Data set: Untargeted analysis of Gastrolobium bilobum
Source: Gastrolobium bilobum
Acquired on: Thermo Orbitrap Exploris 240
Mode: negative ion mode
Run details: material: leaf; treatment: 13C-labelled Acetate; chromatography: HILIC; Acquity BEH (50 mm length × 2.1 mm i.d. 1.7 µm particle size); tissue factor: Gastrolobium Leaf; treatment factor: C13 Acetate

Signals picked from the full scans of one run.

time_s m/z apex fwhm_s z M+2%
12 282.208 9.3e4 1 - -
12 195.066 7.7e4 1 - -
12 320.146 7.6e4 1 - -
12 183.066 7.2e4 1 - -
12 345.203 6.7e4 1 - -
12 458.272 6.2e4 1 - -
12 415.179 6.1e4 1 - -
12 439.153 5.0e4 1 - -
12 319.188 5.0e4 2 - -
13 279.095 3.0e5 1 - -
13 495.257 1.9e5 1 1 33
13 239.056 1.9e5 1 - -
13 337.205 1.6e5 1 - -
13 51.031 1.3e5 1 - -
13 351.232 1.0e5 1 - -
13 527.268 9.2e4 1 - -
13 153.019 7.1e4 1 - -
13 319.152 5.5e4 1 - -
13 216.099 3.2e5 1 - -
13 299.223 2.6e5 1 1 -
13 72.993 1.6e5 1 - -
13 225.113 1.5e5 3 - -
13 420.235 9.7e4 1 - -
13 393.197 9.6e4 1 - -
13 115.004 9.3e4 1 - -
13 494.207 7.0e4 1 - -
13 450.177 6.5e4 1 - -
13 514.230 6.2e4 1 - -
13 99.009 5.5e4 1 - -
13 270.073 5.5e4 1 - -
13 200.020 5.9e5 1 1 -
13 117.019 4.4e5 1 - -
13 279.164 4.2e5 1 1 -
13 259.003 3.9e5 1 - -
13 285.207 3.8e5 1 1 -
13 173.926 2.8e5 4 - -
13 237.994 2.5e5 1 - -
13 478.172 1.3e5 1 - -
13 323.190 1.2e5 1 - -
13 364.010 1.2e5 1 - -
13 155.874 1.1e5 1 - -
13 207.078 8.9e4 1 - -
13 157.872 7.1e4 1 - -
13 299.187 3.7e5 1 1 -
13 309.174 3.3e5 1 1 -
13 158.925 2.6e5 1 - -
13 254.176 2.5e5 2 - -
13 57.976 2.3e5 1 - -
13 332.022 9.6e4 1 - -
13 136.892 6.7e4 3 - -
13 465.319 5.3e4 1 - -
13 225.017 4.1e5 1 - -
13 227.129 2.5e5 2 1 -
13 418.220 2.0e5 1 1 -
13 134.895 1.7e5 3 - -
13 129.936 1.3e5 4 - -
13 213.113 9.3e4 2 - -
13 381.231 8.7e4 1 - -
13 347.244 7.4e4 1 - -
13 401.230 6.9e4 1 - -
13 225.077 6.4e4 2 - -
13 290.125 6.0e4 1 - -
13 259.191 5.8e4 1 - -
13 388.161 4.9e4 1 - -
13 271.192 4.7e5 1 1 -
13 472.249 3.2e5 1 1 -
13 211.061 2.5e5 1 - -
13 285.244 2.1e5 1 - -
13 455.259 1.3e5 1 1 -
13 409.253 1.0e5 1 - -
13 445.229 6.4e4 1 - -
13 329.234 5.0e5 1 1 -
13 364.161 3.7e5 1 1 -
13 308.121 1.3e5 1 - -
13 499.328 1.2e5 1 - -
13 285.171 9.4e4 1 - -
13 337.142 8.8e4 1 - -
13 171.947 6.1e4 2 - -
13 182.010 5.8e4 1 - -
13 181.026 5.7e4 1 - -
13 190.842 5.5e4 2 - -
14 243.197 4.5e5 1 1 -
14 267.160 1.8e5 1 - -
14 201.150 1.8e5 1 - -
14 270.207 1.6e5 1 - -
14 390.214 1.5e5 1 - -
14 245.126 5.0e4 1 - -
14 221.903 4.9e4 3 - -
14 146.966 5.2e5 2 - -
14 327.218 2.3e5 3 1 -
14 115.015 2.0e5 1 - -
14 349.209 2.0e5 1 - -
14 366.199 1.8e5 1 - -
14 141.092 1.7e5 1 - -
14 343.213 1.6e5 1 1 -
14 353.200 1.3e5 1 - -
14 199.098 1.3e5 2 - -
14 207.919 1.0e5 2 - -
14 257.212 9.7e4 1 - -
14 455.190 9.0e4 1 - -
